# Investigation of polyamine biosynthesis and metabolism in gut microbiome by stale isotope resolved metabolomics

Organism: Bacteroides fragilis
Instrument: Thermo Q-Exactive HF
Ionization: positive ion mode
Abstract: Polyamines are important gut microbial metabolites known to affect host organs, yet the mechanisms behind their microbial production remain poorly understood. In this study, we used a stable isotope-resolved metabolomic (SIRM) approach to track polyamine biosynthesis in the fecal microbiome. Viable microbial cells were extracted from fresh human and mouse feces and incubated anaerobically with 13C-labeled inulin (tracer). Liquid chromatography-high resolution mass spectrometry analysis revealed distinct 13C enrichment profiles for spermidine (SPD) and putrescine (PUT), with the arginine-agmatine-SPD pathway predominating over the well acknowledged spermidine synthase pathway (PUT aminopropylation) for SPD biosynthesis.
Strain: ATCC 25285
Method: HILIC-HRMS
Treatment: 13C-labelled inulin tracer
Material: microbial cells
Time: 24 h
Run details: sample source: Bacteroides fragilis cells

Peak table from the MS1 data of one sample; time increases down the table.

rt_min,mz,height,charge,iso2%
5.07,149.0599,8.9e5,-,-
5.07,107.0496,6.3e5,-,-
5.07,423.1873,3.7e5,1,-
5.08,382.1607,5.9e5,-,-
5.08,245.1133,5.4e5,-,-
5.08,91.0550,3.3e5,-,-
5.08,257.1245,3.3e5,-,-
5.08,72.0815,2.9e5,-,-
5.08,251.1140,2.8e5,-,-
5.08,184.0606,2.4e5,-,-
5.08,113.0349,2.4e5,-,-
5.09,59.0612,6.3e5,-,-
5.09,404.2178,2.9e5,-,-
5.09,376.1603,2.4e5,-,-
5.11,132.1063,7.5e5,-,-
5.11,165.4687,5.1e5,-,-
5.11,165.8483,3.9e5,-,-
5.12,166.0796,1.9e6,-,-
5.12,166.0753,6.8e5,-,-
5.13,166.2097,6.4e5,-,-
5.13,77.0396,3.0e5,-,-
5.13,166.3266,2.4e5,-,-
5.14,235.1191,9.0e5,-,-
5.14,218.1217,7.3e5,-,-
5.14,229.1549,7.0e5,-,-
5.14,189.1234,6.1e5,-,-
5.14,132.0961,5.4e5,-,-
5.14,219.1344,3.4e5,-,-
5.14,160.0969,3.0e5,-,-
5.14,91.0550,2.7e5,-,-
5.14,232.1294,2.5e5,-,-
5.14,185.0923,2.2e5,-,-
5.15,168.0934,8.9e5,-,-
5.15,485.2355,7.6e5,-,-
5.15,166.2362,4.5e5,-,-
5.15,126.0664,4.5e5,-,-
5.16,165.9380,6.5e5,-,-
5.17,132.0962,6.8e5,-,-
5.17,166.2332,4.7e5,-,-
5.17,150.1126,4.3e5,-,-
5.17,340.1504,2.9e5,-,-
5.17,132.2063,2.2e5,-,-
5.21,297.1810,2.4e5,-,-
5.22,304.8713,4.3e5,-,-
5.22,132.0170,2.9e5,-,-
5.22,315.1662,2.2e5,-,-
5.23,166.2080,7.1e5,-,-
5.23,132.1885,5.5e5,-,-
5.23,159.0279,2.4e5,-,-
5.23,216.1232,2.1e5,-,-
5.24,166.0951,1.0e6,-,-
5.26,138.0430,3.4e5,-,-
5.26,474.3804,3.0e5,-,-
5.26,250.1050,2.6e5,-,-
5.26,373.1913,2.6e5,-,-
5.26,353.1565,2.5e5,-,-
5.27,132.0960,9.2e5,-,-
5.27,455.2130,4.2e5,-,-
5.27,323.1454,3.7e5,-,-
5.27,380.1678,2.6e5,-,-
5.28,165.9387,2.2e5,-,-
5.29,372.1879,1.0e6,-,-
5.29,545.2742,3.1e5,-,-
5.29,210.0988,2.6e5,-,-
5.30,184.0718,6.2e5,-,-
5.31,115.0869,1.2e6,-,-
5.31,132.2067,4.0e5,-,-
5.31,166.2354,2.7e5,-,-
5.32,177.0951,7.0e5,-,-
5.32,544.7723,5.0e5,-,-
5.33,116.0710,8.6e5,-,-
5.33,327.1663,4.0e5,-,-
5.34,188.1112,7.5e5,-,-
5.34,411.3947,6.3e5,1,-
5.35,139.0503,1.7e6,1,-
5.35,175.0715,1.5e6,-,-
5.35,526.2622,4.9e5,1,-
5.35,166.0967,4.8e5,-,-
5.35,259.1131,2.8e5,-,-
5.35,248.0589,2.8e5,-,-
5.36,157.0609,6.5e5,-,-
5.36,158.0449,4.8e5,-,-
5.36,196.0851,2.5e5,-,-
5.36,455.4207,2.4e5,-,-
5.37,206.1753,4.8e5,-,-
5.39,192.0691,4.1e5,-,-
5.40,219.0435,2.2e5,-,-
5.41,304.8694,5.0e5,-,-
5.42,132.0957,1.0e6,-,-
5.43,251.1252,5.5e5,-,-
5.43,148.0605,5.3e5,-,-
5.43,70.0661,2.2e5,-,-
5.44,131.9974,6.0e5,-,-
5.44,132.2080,4.9e5,-,-
5.44,72.0815,4.0e5,-,-
5.45,441.4052,2.2e5,-,-
5.46,332.1817,4.3e5,-,-
5.46,486.2319,3.7e5,-,-
5.46,175.1079,3.6e5,-,-
5.46,59.0611,3.5e5,-,-
5.46,568.2728,3.4e5,-,-
5.46,97.0765,3.1e5,-,-
5.47,102.1282,2.2e6,-,-
5.47,132.0956,1.8e6,-,-
5.47,116.0902,1.4e6,-,-
5.47,74.0608,1.3e6,-,-
5.47,511.2513,7.9e5,1,-
5.47,242.1136,3.7e5,-,-
5.47,128.0707,3.4e5,-,-
5.47,357.1768,3.0e5,-,-
5.47,86.0936,2.4e5,-,-
5.48,87.1004,1.6e6,-,-
5.48,116.0709,1.0e6,-,-
5.48,331.1611,6.2e5,-,-
5.48,262.1286,5.1e5,-,-
5.48,289.1507,4.9e5,-,-
5.48,389.2027,4.4e5,-,-
5.48,286.3106,3.7e5,-,-
5.48,400.7186,3.4e5,-,-
5.48,127.0505,2.7e5,-,-
5.48,133.0609,2.4e5,-,-
5.49,274.1397,2.7e6,1,-
5.49,284.1353,2.0e6,-,-
5.49,452.4210,6.5e5,1,-
5.49,471.4429,3.9e5,-,-
5.49,402.1984,3.7e5,-,-
5.49,169.0609,3.3e5,-,-
5.49,182.0926,3.0e5,-,-
5.49,229.1660,2.7e5,-,-
5.49,116.0840,2.7e5,-,-
5.49,213.0871,2.3e5,-,-
5.50,277.1395,7.2e5,-,-
5.50,178.0534,6.8e5,-,-
5.50,270.1449,5.8e5,1,-
5.50,233.1497,3.7e5,-,-
5.50,256.1293,2.2e5,-,-
5.50,409.1719,2.1e5,-,-
5.51,367.1500,6.7e5,-,-
5.51,281.1133,6.2e5,-,-
5.51,355.1724,5.5e5,-,-
5.51,69.0705,2.2e5,-,-
5.51,361.2081,2.2e5,-,-
5.51,300.1667,2.2e5,-,-
5.52,178.0902,2.6e5,-,-
5.52,286.1049,2.1e5,-,-
5.53,359.2652,1.2e6,-,-
5.53,70.0660,3.0e5,-,-
5.53,132.0854,2.1e5,-,-
5.54,69.0704,2.2e5,-,-
5.56,131.9962,7.3e5,-,-
5.57,132.2062,7.3e5,-,-
5.57,304.8740,4.3e5,-,-
5.57,255.1340,3.2e5,-,-
5.58,132.1128,5.9e5,-,-
5.58,360.2687,2.5e5,-,-
5.59,261.1446,2.1e6,-,-
5.59,217.0972,1.0e6,1,-
5.59,162.0762,4.3e5,-,-
5.59,398.2028,2.9e5,-,-
5.59,75.0324,2.7e5,-,-
5.59,146.0813,2.3e5,-,-
5.60,253.1295,1.7e6,1,-
5.60,253.0933,3.5e5,-,-
5.60,383.2038,2.4e5,-,-
5.61,177.0871,1.3e6,-,-
5.61,131.9329,1.0e6,-,-
5.61,132.2724,5.9e5,-,-
5.61,317.1820,3.9e5,-,-
5.61,135.1097,2.5e5,-,-
5.61,269.1119,2.3e5,-,-
5.61,440.2143,2.2e5,-,-
5.62,263.1966,8.0e5,-,-
5.62,319.1613,2.4e5,-,-
5.62,349.1801,2.3e5,-,-
5.63,248.1242,1.2e6,-,-
5.63,218.1137,8.2e5,-,-
5.63,405.1980,4.1e5,-,-
5.63,87.0940,3.3e5,-,-
5.63,138.1221,2.6e5,-,-
5.64,131.6638,1.1e6,-,-
5.64,132.5421,9.5e5,-,-
5.64,306.1660,3.6e5,-,-
5.65,247.1289,1.9e6,1,-
5.65,348.1766,1.4e6,-,-
5.65,375.1875,8.5e5,-,-
5.65,198.0583,2.4e5,-,-
5.65,164.0377,2.2e5,-,-
5.66,213.0984,2.5e6,1,-
5.66,207.0977,8.6e5,-,-
5.66,173.1286,2.6e5,-,-
5.66,152.0706,2.5e5,-,-
5.66,338.1344,2.4e5,-,-
5.68,221.0922,2.5e6,1,-
5.68,542.2571,3.7e5,-,-
5.68,209.0924,3.1e5,-,-
5.68,262.1480,2.8e5,-,-
5.68,384.1878,2.8e5,-,-
5.69,344.1818,7.2e5,-,-
5.69,298.1146,3.2e5,-,-
5.69,347.1925,2.8e5,-,-
5.70,470.4399,2.3e6,-,-
5.70,132.1890,2.2e6,-,-
5.70,172.1082,2.8e5,-,-
5.70,275.1351,2.7e5,-,-
5.70,285.1389,2.5e5,-,-
5.71,61.0404,9.7e5,-,-
5.71,243.1453,6.5e5,-,-
5.71,370.2338,5.3e5,-,-
5.71,72.0814,4.6e5,-,-
5.71,258.2792,3.6e5,-,-
5.71,204.1232,3.6e5,-,-
5.72,104.0710,1.4e6,-,-
5.72,132.1112,8.8e5,-,-
5.72,139.0980,3.4e5,-,-
5.72,89.0715,3.0e5,-,-
5.73,467.4209,4.0e5,-,-
5.73,75.0324,2.7e5,-,-
5.75,69.0706,4.9e5,-,-
5.75,304.8686,3.6e5,-,-
5.75,441.4052,2.1e5,-,-
5.76,388.1823,4.9e5,-,-
5.76,86.0607,2.6e5,-,-
5.78,151.0580,2.8e5,-,-
5.79,132.0972,2.0e6,-,-
5.79,212.1038,3.0e5,-,-
5.80,111.0444,5.7e5,-,-
5.81,104.0533,1.4e6,-,-
5.81,69.0706,6.1e5,-,-
5.82,269.1608,6.7e5,-,-
5.84,169.0972,4.1e5,-,-
5.84,132.2724,2.9e5,-,-
5.86,104.0533,2.6e6,-,-
5.86,132.0146,1.3e6,-,-
5.86,440.7538,6.9e5,-,-
5.86,302.1348,3.9e5,-,-
5.86,86.0511,2.9e5,-,-
5.87,132.1881,1.9e6,1,-
5.87,72.0815,6.4e5,-,-
5.87,304.8747,3.9e5,-,-
5.87,86.1424,3.3e5,-,-
5.88,132.0172,9.8e5,-,-
5.88,150.0512,6.1e5,-,-
5.88,149.9558,3.7e5,-,-
5.91,134.0352,8.5e5,-,-
5.92,116.0710,2.1e6,-,-
5.92,151.0580,9.1e5,-,-
5.92,132.0925,6.3e5,-,-
5.92,330.2025,5.1e5,-,-
5.92,61.0116,3.6e5,-,-
5.92,287.1714,2.5e5,-,-
5.93,132.0972,2.4e6,-,-
5.93,471.2199,3.2e5,-,-
5.93,106.0491,2.7e5,-,-
5.93,235.1652,2.6e5,-,-
5.94,131.9979,5.3e5,-,-
5.94,400.1826,3.5e5,-,-
5.94,117.1871,2.2e5,-,-
5.95,315.1584,2.6e6,-,-
5.95,132.0974,2.5e6,-,-
5.95,69.0706,1.4e6,-,-
5.95,176.1396,5.9e5,-,-
5.95,132.2080,4.6e5,-,-
5.95,61.0117,4.5e5,-,-
5.95,441.2553,3.2e5,-,-
5.96,131.9968,7.8e5,-,-
5.96,135.0277,7.5e5,-,-
5.96,456.2078,2.3e5,-,-
5.96,104.6609,2.3e5,-,-
5.96,117.1848,2.1e5,-,-
5.97,149.9311,4.6e5,-,-
5.99,102.0376,8.8e5,-,-
5.99,61.0117,4.6e5,-,-
5.99,186.0597,4.2e5,-,-
5.99,151.0644,3.3e5,-,-
5.99,86.1006,3.2e5,-,-
5.99,149.5278,3.0e5,-,-
6.00,414.1984,8.5e5,-,-
6.00,153.0576,5.2e5,-,-
6.00,304.8680,3.0e5,-,-
6.00,150.5918,2.7e5,-,-
6.01,137.0459,2.5e6,-,-
6.01,269.0881,2.3e6,1,-
6.01,333.1149,1.4e6,-,-
6.01,151.0580,1.3e6,-,-
6.01,150.0640,9.9e5,-,-
6.01,345.2496,5.6e5,1,-
6.01,150.0697,3.9e5,-,-
6.01,149.8538,3.4e5,-,-
6.01,150.0655,1.1e6,-,-
6.01,102.0554,8.3e5,-,-
6.01,260.1969,3.3e5,-,-
6.02,87.1003,1.7e6,-,-
6.02,132.2063,6.1e5,-,-
6.02,150.1850,5.5e5,-,-
6.02,87.0269,2.4e5,-,-
6.03,148.0427,2.2e6,-,-
6.03,150.0513,1.1e6,-,-
6.03,150.1623,8.8e5,-,-
6.03,152.0622,7.3e5,-,-
6.03,185.0674,4.9e5,-,-
6.03,316.1618,4.1e5,-,-
6.03,134.1088,4.1e5,-,-
6.03,275.1249,3.9e5,-,-
6.03,118.0913,2.6e5,-,-
6.03,132.0902,2.6e5,-,-
6.04,146.0271,3.7e5,-,-
6.04,348.6692,3.1e5,-,-
6.04,153.0409,2.8e5,-,-
6.04,418.1391,2.7e5,-,-
6.04,118.0813,2.5e5,-,-
6.05,228.2323,1.6e6,-,-
6.05,130.0865,1.4e6,-,-
6.05,114.0665,5.4e5,-,-
6.05,151.0553,4.9e5,-,-
6.05,167.0896,4.2e5,-,-
6.05,130.0501,4.1e5,-,-
6.05,121.0320,3.3e5,-,-
6.05,215.1391,2.8e5,-,-
6.05,105.0566,2.7e5,-,-
6.05,375.2601,2.3e5,-,-
6.06,118.0324,3.4e5,-,-
6.08,261.1914,5.9e5,-,-
6.08,155.0928,3.6e5,-,-
6.09,487.3929,2.0e6,1,-
6.09,361.1720,2.4e5,-,-
6.09,314.1459,2.2e5,-,-
6.10,229.2356,2.7e5,-,-
6.10,132.2083,2.6e5,-,-
6.10,415.2018,2.3e5,-,-
6.10,118.0816,2.1e5,-,-
6.11,260.1880,6.2e5,-,-
6.11,336.2281,3.5e5,-,-
6.11,131.9975,3.3e5,-,-
6.11,223.0939,3.3e5,-,-
6.12,149.9527,7.0e5,-,-
6.13,149.9556,4.5e5,-,-
6.13,132.1897,4.0e5,-,-
6.13,132.0170,4.0e5,-,-
6.13,127.0729,3.2e5,-,-
6.14,130.0865,1.6e6,1,-
6.14,259.1847,1.4e6,-,-
6.14,104.0710,1.2e6,-,-
6.14,150.1635,6.0e5,-,-
6.14,120.0810,5.0e5,-,-
6.14,120.0481,5.0e5,-,-
6.14,130.0501,4.8e5,-,-
6.14,136.0619,3.1e5,-,-
6.14,61.0117,3.0e5,-,-
6.15,154.0725,7.0e5,1,-
6.15,326.1823,3.0e5,-,-
6.15,463.2222,2.8e5,-,-
6.16,100.0398,2.6e5,-,-
6.20,89.0603,2.2e5,-,-
6.21,304.8733,3.4e5,-,-
6.23,118.0813,2.5e5,-,-
6.26,203.1027,2.7e6,-,-
6.26,104.0710,1.5e6,-,-
6.26,212.1040,1.1e6,1,-
6.26,115.0869,7.7e5,-,-
6.26,120.0811,4.8e5,-,-
6.26,114.0666,4.8e5,-,-
6.26,132.1081,3.6e5,-,-
6.26,217.1185,3.3e5,-,-
6.26,150.1636,3.1e5,-,-
6.26,219.1340,2.6e5,-,-
6.26,537.1661,2.3e5,-,-
6.27,336.3261,9.2e5,-,-
6.27,245.1326,9.0e5,1,-
6.27,187.1078,8.1e5,1,-
6.27,289.1395,4.7e5,-,-
6.27,245.1134,4.1e5,-,-
6.27,214.0910,3.6e5,-,-
6.27,270.1197,3.2e5,-,-
6.27,432.2090,2.7e5,-,-
6.27,358.3680,2.5e5,-,-
6.28,266.1248,1.6e6,1,-
6.28,230.2480,6.5e5,-,-
6.28,340.3483,6.5e5,-,-
6.28,391.2338,4.1e5,-,-
6.28,203.1392,3.4e5,-,-
6.28,149.0235,3.2e5,-,-
6.28,157.0973,2.9e5,-,-
6.28,241.1547,2.7e5,-,-
6.28,190.0864,2.7e5,-,-
6.28,228.1960,2.2e5,-,-
6.29,252.1091,1.6e6,-,-
6.29,214.1268,1.1e6,-,-
6.29,355.3683,1.1e6,-,-
6.29,117.0580,2.4e5,-,-
6.29,204.2499,2.2e5,-,-
6.29,299.1715,2.2e5,-,-
6.30,610.1841,2.5e5,1,-
6.31,118.0816,2.9e5,-,-
6.31,239.1501,2.5e5,-,-
6.32,525.3397,1.7e6,1,-
6.32,219.0766,1.5e6,-,-
6.32,542.4318,1.4e6,1,8
6.32,146.0601,1.1e6,-,-
6.32,212.1394,1.0e6,-,-
6.32,218.0925,9.6e5,-,-
